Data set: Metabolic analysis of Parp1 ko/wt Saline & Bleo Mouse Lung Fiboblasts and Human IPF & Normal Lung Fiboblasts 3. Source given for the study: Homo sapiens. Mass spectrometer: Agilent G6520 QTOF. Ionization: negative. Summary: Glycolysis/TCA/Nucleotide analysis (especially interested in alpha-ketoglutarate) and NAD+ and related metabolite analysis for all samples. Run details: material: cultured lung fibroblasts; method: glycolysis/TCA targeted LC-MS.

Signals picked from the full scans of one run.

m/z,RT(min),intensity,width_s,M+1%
152.939,18.88,7.1e2,15,-
442.952,18.88,6.9e2,18,-
458.928,18.89,9.3e2,14,-
404.996,18.89,7.6e2,15,-
170.831,18.89,6.5e2,19,-
345.087,18.91,7.8e2,31,-
422.971,18.91,7.6e2,9,-
420.971,18.93,1.3e3,15,-
133.010,18.93,7.9e2,30,-
458.922,18.94,8.8e2,7,-
344.072,18.94,8.8e2,14,-
807.983,18.96,1.7e3,7,-
269.247,18.96,7.5e2,9,-
339.031,18.96,6.3e2,50,-
229.010,18.98,1.4e3,17,-
263.052,18.98,7.5e2,42,-
425.016,18.98,6.4e2,11,-
369.024,18.99,9.6e2,7,-
258.917,19.01,1.1e3,6,-
274.053,19.01,1.0e3,10,-
984.006,19.03,1.3e3,22,-
259.021,19.03,8.2e2,13,-
693.967,19.03,6.4e2,53,-
346.056,19.04,8.2e2,31,-
470.253,19.06,8.7e2,56,-
299.001,19.06,6.3e2,10,-
203.055,19.08,9.1e2,17,-
177.039,19.08,6.5e2,25,-
288.907,19.09,1.0e3,18,-
176.042,19.09,8.1e2,15,-
297.000,19.09,6.7e2,11,-
290.966,19.11,8.3e2,16,-
194.905,19.11,6.8e2,11,-
489.277,19.11,6.7e2,16,-
276.033,19.11,6.4e2,16,-
292.891,19.11,6.1e2,11,-
257.814,19.11,6.0e2,7,-
270.932,19.14,7.7e2,30,-
192.903,19.14,7.6e2,8,-
330.910,19.14,6.3e2,7,-
